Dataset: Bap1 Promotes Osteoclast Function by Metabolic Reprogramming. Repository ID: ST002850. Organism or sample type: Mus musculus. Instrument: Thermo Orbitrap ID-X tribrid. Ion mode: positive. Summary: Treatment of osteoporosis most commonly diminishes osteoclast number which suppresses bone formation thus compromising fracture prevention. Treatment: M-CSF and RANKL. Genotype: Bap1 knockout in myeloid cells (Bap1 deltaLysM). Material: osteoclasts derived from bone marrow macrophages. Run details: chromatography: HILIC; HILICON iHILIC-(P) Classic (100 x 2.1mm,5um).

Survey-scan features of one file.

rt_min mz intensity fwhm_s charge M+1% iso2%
13.22 202.968 2.3e3 12 - - -
13.25 146.980 1.5e5 8 - - -
13.25 198.953 7.9e4 19 - - -
13.25 161.082 5.1e3 91 - - -
13.25 105.954 4.3e3 100 - - -
13.25 552.845 2.0e3 21 - - -
13.25 196.097 2.0e3 12 - - -
13.28 188.176 3.7e4 64 1 12 -
13.28 122.095 1.6e4 33 - - -
13.28 262.238 5.1e3 75 - - -
13.28 432.238 3.7e3 102 - - -
13.28 161.071 3.3e3 31 - - -
13.28 618.790 3.3e3 103 - - -
13.28 182.092 3.1e3 41 - - -
13.28 195.113 2.4e3 21 - - -
13.28 193.109 2.4e3 14 - - -
13.28 158.096 2.1e3 14 - - -
13.31 114.066 6.8e4 74 - - -
13.31 74.097 4.1e4 10 - - -
13.31 171.149 1.1e4 81 - - -
13.31 291.272 4.1e3 96 - - -
13.31 640.785 3.6e3 25 - - -
13.31 181.028 3.0e3 23 - - -
13.31 107.049 2.7e3 35 - - -
13.31 101.079 2.1e3 19 - - -
13.35 111.080 6.4e3 17 - - -
13.35 95.049 3.6e3 17 - - -
13.35 113.035 3.5e3 54 - - -
13.35 168.102 3.4e3 124 - - -
13.35 117.102 3.1e3 15 - - -
13.35 442.869 2.7e3 14 - - -
13.35 145.076 2.2e3 21 - - -
13.38 160.087 3.6e3 83 - - -
13.38 220.133 3.1e3 81 - - -
13.38 177.127 2.8e3 17 - - -
13.38 460.849 2.3e3 12 - - -
13.38 314.886 2.2e3 21 - - -
13.41 132.077 1.9e4 10 - - -
13.41 149.023 2.9e3 56 - - -
13.41 282.897 2.1e3 19 - - -
13.44 332.331 3.8e3 43 - - -
13.44 184.133 3.7e3 17 - - -
13.44 108.068 3.5e3 46 - - -
13.44 214.927 2.8e3 35 - - -
13.47 146.980 1.4e5 17 - - -
13.47 83.060 3.7e4 14 - - -
13.47 244.191 5.5e3 124 - - -
13.47 87.067 3.6e3 73 - - -
13.47 748.827 3.5e3 73 - - -
13.47 119.086 3.0e3 19 - - -
13.47 112.112 2.7e3 23 - - -
13.47 142.098 2.1e3 15 - - -
13.51 171.076 3.7e3 14 - - -
13.51 594.833 3.2e3 54 - - -
13.51 227.200 3.1e3 19 - - -
13.51 256.175 2.9e3 23 - - -
13.51 99.067 2.7e3 17 - - -
13.51 165.066 2.5e3 14 - - -
13.51 311.185 2.4e3 25 - - -
13.54 102.128 5.5e4 15 - - -
13.54 192.102 2.9e3 8 - - -
13.54 792.790 2.3e3 21 - - -
13.54 107.086 2.3e3 17 - - -
13.54 195.088 2.3e3 19 - - -
13.57 164.082 3.9e3 39 - - -
13.57 183.113 3.7e3 117 - - -
13.57 427.378 2.1e3 8 - - -
13.60 518.840 3.3e3 73 - - -
13.60 143.118 3.1e3 31 - - -
13.60 182.118 2.9e3 21 - - -
13.60 658.783 2.6e3 14 - - -
13.60 182.077 2.1e3 14 - - -
13.64 115.087 6.0e4 12 - - -
13.64 538.827 4.5e3 75 - - -
13.64 87.044 4.0e3 19 - - -
13.64 140.107 3.2e3 57 - - -
13.64 122.099 3.1e3 18 - - -
13.64 286.238 2.9e3 19 - - -
13.64 636.801 2.9e3 37 - - -
13.64 442.869 2.9e3 12 - - -
13.64 209.129 2.8e3 21 - - -
13.64 174.113 2.3e3 17 - - -
13.64 255.159 2.3e3 17 - - -
13.67 136.062 5.6e4 27 - - -
13.67 132.077 1.0e4 12 - - -
13.67 616.814 3.0e3 14 - - -
13.67 167.048 2.9e3 15 - - -
13.67 572.851 2.8e3 43 - - -
13.67 166.052 2.5e3 27 - - -
13.67 105.033 2.3e3 17 - - -
13.70 202.925 7.1e3 43 - - -
13.70 382.903 3.1e3 49 - - -
13.70 106.065 2.6e3 27 - - -
13.70 189.102 2.6e3 12 - - -
13.70 401.248 2.4e3 14 - - -
13.70 100.077 2.0e3 27 - - -
13.73 440.851 3.0e3 113 - - -
13.73 299.258 2.8e3 10 - - -
13.73 410.041 2.4e3 20 - - -
13.73 213.095 2.0e3 16 - - -
13.73 484.827 2.0e3 12 - - -
13.76 138.103 3.5e3 35 - - -
13.76 237.148 3.1e3 41 - - -
13.80 167.107 2.6e3 35 - - -
13.80 76.039 2.4e3 21 - - -
13.80 100.112 1.9e3 25 - - -
13.80 176.977 1.7e3 10 - - -
13.83 102.128 4.8e4 27 - - -
13.83 594.845 1.2e4 130 - - -
13.83 726.845 3.5e3 57 - - -
13.83 259.975 3.2e3 22 - - -
13.83 162.103 2.8e3 31 - - -
13.87 198.953 1.1e5 35 - - -
13.87 193.998 4.9e4 108 - - -
13.87 81.045 2.9e4 8 - - -
13.87 173.478 2.8e4 25 - - -
13.87 173.480 2.5e4 6 - - -
13.87 194.085 1.6e4 33 - - -
13.87 376.893 1.4e4 78 - - -
13.87 202.109 1.3e4 98 - - -
13.87 159.113 1.3e4 325 - - -
13.87 418.869 1.3e4 23 - - -
13.87 103.956 1.2e4 14 - - -
13.87 574.839 9.8e3 47 - - -
13.87 173.129 9.3e3 8 - - -
13.87 552.857 9.2e3 8 - - -
13.87 99.092 9.0e3 10 - - -
13.87 111.080 8.3e3 20 - - -
13.87 460.837 8.0e3 12 - - -
13.87 638.809 8.0e3 33 - - -
13.87 198.112 7.4e3 8 - - -
13.87 500.830 7.3e3 12 - - -
13.87 355.954 6.8e3 12 - - -
13.87 275.988 6.8e3 10 - - -
13.87 102.129 6.4e3 8 - - -
13.87 411.918 5.7e3 20 - - -
13.87 460.850 5.7e3 16 - - -
13.87 106.086 5.7e3 23 - - -
13.87 163.087 4.5e3 35 - - -
13.90 74.096 7.0e4 33 - - -
13.96 257.933 2.7e3 33 - - -
13.96 89.035 2.6e3 16 - - -
13.96 380.874 2.3e3 23 - - -
13.99 138.091 1.5e5 14 - - -
14.03 194.085 1.1e4 14 - - -
14.03 392.915 2.9e3 47 - - -
14.03 162.112 2.8e3 25 - - -
14.03 72.044 2.8e3 68 - - -
14.03 161.071 2.6e3 18 - - -
14.03 258.978 2.2e3 8 - - -
14.06 171.113 5.7e4 8 - - -
14.06 132.077 1.4e4 10 - - -
14.06 111.080 5.0e3 18 - - -
14.06 96.081 2.3e3 14 - - -
14.06 182.077 2.2e3 49 - - -
14.06 251.200 2.2e3 26 - - -
14.06 434.846 2.0e3 18 - - -
14.09 596.821 7.7e3 60 - - -
14.09 280.914 4.8e3 130 - - -
14.09 770.809 3.9e3 70 - - -
14.09 640.785 3.7e3 41 - - -
14.09 155.107 3.3e3 18 - - -
14.09 180.066 2.7e3 20 - - -
14.09 147.092 2.7e3 10 - - -
14.09 218.940 2.6e3 20 - - -
14.09 166.123 2.5e3 23 - - -
14.09 220.133 1.9e3 21 - - -
14.09 212.100 1.7e3 16 - - -
14.09 193.108 1.6e3 14 - - -
14.12 171.113 5.3e4 12 - - -
14.12 151.097 1.1e4 173 - - -
14.12 88.051 3.1e3 31 - - -
14.12 160.097 2.5e3 18 - - -
14.12 187.096 2.0e3 14 - - -
14.12 178.097 2.0e3 12 - - -
14.12 107.070 1.7e3 18 - - -
14.16 136.062 5.9e4 29 - - -
14.16 171.102 3.8e3 37 - - -
14.16 119.040 3.0e3 12 - - -
14.16 377.936 2.9e3 43 - - -
14.16 149.023 2.9e3 23 - - -
14.16 213.095 2.4e3 68 - - -
14.16 442.869 2.0e3 16 - - -
14.19 198.953 9.0e4 18 - - -
14.19 343.145 8.5e4 27 2 26 -
14.19 476.853 3.6e3 124 - - -
14.19 220.118 3.4e3 84 - - -
14.19 299.959 3.4e3 80 - - -
14.19 520.816 3.3e3 49 - - -
14.19 748.827 3.0e3 97 - - -
14.19 161.096 2.4e3 8 - - -
14.19 148.097 2.0e3 12 - - -
14.22 144.982 1.6e5 8 - - -
14.22 685.282 7.6e3 18 - - -
14.22 119.060 3.6e3 45 - - -
14.22 137.050 3.4e3 58 - - -
14.22 344.142 3.0e3 18 - - -
14.22 431.127 3.0e3 12 - - -
14.22 213.149 2.9e3 20 - - -
14.22 412.864 2.6e3 14 - - -
14.22 99.044 2.6e3 41 - - -
14.22 237.148 2.5e3 29 - - -
14.22 314.928 2.2e3 23 - - -
14.25 344.148 4.3e3 18 - - -
14.25 482.862 3.0e3 101 - - -
14.25 201.123 2.2e3 21 - - -
14.25 124.024 2.1e3 25 - - -
14.29 302.896 2.9e3 76 - - -
14.29 181.108 2.6e3 23 - - -
14.29 150.058 2.0e3 16 - - -
14.32 102.066 2.7e3 51 - - -
14.32 274.910 2.6e3 14 - - -
14.32 117.077 2.5e3 10 - - -
14.32 427.378 2.4e3 64 - - -
14.35 194.085 1.4e4 16 - - -
14.35 116.090 3.5e3 49 - - -
14.35 436.831 2.9e3 33 - - -
14.35 259.975 2.9e3 68 - - -
14.35 157.028 2.6e3 31 - - -
14.35 88.039 2.6e3 43 - - -
14.35 636.802 2.3e3 16 - - -
14.35 255.159 2.3e3 39 - - -
14.35 106.065 2.2e3 14 - - -
14.35 174.112 1.9e3 10 - - -
14.35 332.186 1.9e3 31 - - -
14.38 137.046 3.7e3 60 - - -
14.38 76.039 3.0e3 20 - - -
14.38 359.925 2.9e3 12 - - -
14.38 179.061 2.8e3 35 - - -
14.38 331.954 2.4e3 25 - - -
14.38 131.070 2.3e3 20 - - -
14.38 274.944 2.0e3 16 - - -
14.42 115.070 3.3e3 18 - - -
14.42 136.112 3.0e3 25 - - -
14.42 177.102 2.2e3 22 - - -
14.42 173.092 2.2e3 12 - - -
14.42 392.905 2.0e3 14 - - -
14.42 142.050 1.9e3 21 - - -
14.42 224.949 1.8e3 10 - - -
14.42 116.002 1.6e3 12 - - -
14.45 74.096 4.7e4 12 1 5 -
14.45 301.942 2.9e3 51 - - -
14.45 252.144 2.3e3 27 - - -
14.45 218.949 2.2e3 21 - - -
14.45 167.093 1.9e3 12 - - -
14.48 123.057 4.6e3 14 - - -
14.48 161.082 3.3e3 23 - - -
14.48 204.123 3.1e3 27 - - -
14.48 142.098 3.1e3 39 - - -
14.48 74.071 2.0e3 21 - - -
14.51 198.953 9.1e4 16 - - -
14.51 102.128 3.5e4 12 - - -
14.51 194.085 1.8e4 74 - - -
14.51 178.097 2.6e3 14 - - -
14.51 540.822 2.1e3 27 - - -
14.55 113.060 3.4e3 39 - - -
14.55 227.128 3.3e3 76 - - -
14.55 415.902 3.0e3 41 - - -
14.55 139.112 2.9e3 50 - - -
14.55 108.044 2.9e3 51 - - -
14.55 212.102 2.8e3 25 - - -
14.55 174.001 2.6e3 27 - - -
14.55 136.051 2.5e3 45 - - -
14.55 277.199 2.5e3 16 - - -
14.55 484.826 2.4e3 19 - - -
14.55 150.103 2.4e3 23 - - -
14.55 314.928 1.9e3 12 - - -
14.58 84.044 3.1e4 63 - - -
14.58 202.925 7.9e3 18 - - -
14.58 214.099 3.4e3 53 - - -
14.58 228.159 3.0e3 31 - - -
14.58 170.081 2.8e3 56 - - -
14.58 388.254 2.6e3 43 - - -
14.58 179.990 1.9e3 14 - - -
14.61 130.123 2.2e3 14 - - -
14.61 93.021 2.0e3 18 - - -
14.65 138.091 1.5e5 25 - - -
14.65 134.097 2.8e3 21 - - -
14.65 160.045 2.5e3 14 - - -
14.65 286.237 2.2e3 19 - - -
14.68 111.080 5.9e3 21 - - -
14.68 94.065 3.7e3 35 - - -
14.68 136.112 2.9e3 19 - - -
14.68 215.147 2.8e3 10 - - -
14.68 184.097 2.7e3 15 - - -
14.68 186.124 2.6e3 45 - - -
14.68 538.815 2.6e3 14 - - -
14.71 136.062 6.0e4 8 - - -
14.71 114.066 5.1e4 14 - - -
14.71 131.118 5.1e4 175 - - -
14.71 141.114 7.6e3 8 - - -
14.71 124.084 3.4e3 60 - - -
14.71 140.107 3.3e3 16 - - -
14.71 353.207 2.9e3 19 - - -
14.71 112.062 2.7e3 25 - - -
14.71 146.137 1.8e3 12 - - -
14.74 105.034 3.9e3 50 - - -
14.74 142.097 3.8e3 10 - - -
14.74 256.175 2.7e3 23 - - -
14.74 187.097 2.2e3 15 - - -
14.74 174.113 2.2e3 15 - - -
14.74 119.086 2.1e3 14 - - -
14.77 97.065 6.3e3 48 - - -
14.77 182.118 3.5e3 41 - - -
14.77 87.044 3.2e3 61 - - -
14.77 173.082 3.2e3 64 - - -
14.77 123.117 2.8e3 27 - - -
14.77 204.138 2.6e3 21 - - -
14.77 196.126 1.8e3 33 - - -
14.81 138.091 1.5e5 8 - - -
14.81 198.953 8.6e4 17 - - -
14.81 181.108 2.9e3 27 - - -
14.81 165.091 2.8e3 43 - - -
14.81 99.044 2.5e3 10 - - -
14.81 230.175 2.5e3 21 - - -
14.81 133.105 2.0e3 14 - - -
14.84 111.080 5.8e3 19 - - -
14.84 202.925 5.7e3 27 - - -
14.84 261.949 3.7e3 169 - - -
14.84 100.112 2.7e3 10 - - -
14.84 167.118 1.9e3 14 - - -
14.87 100.076 3.6e4 171 - - -
14.87 116.002 2.4e3 21 - - -
14.87 130.967 2.3e3 12 - - -
14.87 434.846 2.2e3 39 - - -
14.90 137.107 3.3e3 35 - - -
14.90 101.060 3.2e3 46 - - -
14.90 76.039 2.3e3 17 - - -
14.94 176.967 4.7e3 76 - - -
14.94 104.037 2.5e3 60 - - -
14.94 195.113 2.4e3 17 - - -
14.97 198.953 9.1e4 15 - - -
14.97 126.077 8.1e3 172 - - -
14.97 165.066 2.8e3 27 - - -
14.97 412.865 2.5e3 17 - - -
14.97 103.054 2.4e3 15 - - -
14.97 254.175 2.3e3 12 - - -
15.00 158.118 3.3e3 23 - - -
15.00 237.149 3.2e3 25 - - -
15.00 112.062 3.1e3 48 - - -
15.00 160.046 2.9e3 17 - - -
15.00 212.164 2.9e3 68 - - -
15.00 500.830 2.8e3 25 - - -
15.00 359.926 1.7e3 15 - - -
15.03 88.051 2.9e3 66 - - -
15.03 117.102 2.7e3 19 - - -
15.03 180.113 2.0e3 25 - - -
15.06 132.077 5.8e3 6 - - -
15.06 498.834 3.4e3 155 - - -
15.06 405.200 2.8e3 46 - - -
15.06 157.028 2.7e3 33 - - -
15.06 82.065 2.7e3 17 - - -
15.06 89.035 2.7e3 31 - - -
15.06 209.128 2.7e3 21 - - -
15.10 226.144 2.8e3 27 - - -
15.10 215.128 2.3e3 27 - - -
15.10 618.790 2.3e3 12 - - -
15.10 112.112 2.0e3 25 - - -
15.13 126.103 3.7e3 58 - - -
15.13 160.097 2.8e3 43 - - -
15.13 640.786 2.7e3 25 - - -
15.13 299.959 2.7e3 39 - - -
15.13 209.154 2.7e3 21 - - -
15.13 147.092 2.3e3 27 - - -
15.13 127.075 2.3e3 31 - - -
15.13 213.149 1.9e3 8 - - -
15.16 163.087 3.3e3 43 - - -
15.16 150.103 2.8e3 15 - - -
15.16 220.133 2.8e3 39 - - -
15.16 460.849 2.2e3 23 - - -
15.16 145.979 1.8e3 13 - - -
15.19 138.091 1.6e5 39 - - -
15.19 178.086 2.6e3 12 - - -
15.19 213.094 2.6e3 31 - - -
15.19 380.874 2.0e3 15 - - -
15.22 146.980 1.2e5 62 - - -
15.22 171.113 7.0e4 48 - - -
15.22 111.080 5.1e3 15 - - -
15.22 140.093 3.9e3 62 - - -
15.22 172.133 3.7e3 62 - - -
15.22 149.023 3.4e3 87 - - -
15.22 179.061 3.3e3 44 - - -
15.22 174.112 3.1e3 44 - - -
15.22 137.046 2.9e3 21 - - -
15.22 184.097 2.9e3 17 - - -
15.26 169.076 3.4e3 44 - - -
15.26 224.165 3.3e3 41 - - -
15.26 140.107 3.2e3 41 - - -
15.26 173.092 2.9e3 23 - - -
15.26 377.936 2.7e3 19 - - -
15.26 302.896 2.2e3 15 - - -
15.26 252.144 2.0e3 15 - - -
15.29 227.201 3.2e3 25 - - -
15.29 194.082 2.0e3 21 - - -
15.32 102.128 3.6e4 23 - - -
15.32 115.070 3.4e3 44 - - -
15.32 87.067 3.3e3 44 - - -
15.32 411.918 2.8e3 19 - - -
15.32 119.086 2.8e3 14 - - -
15.32 331.954 2.4e3 25 - - -
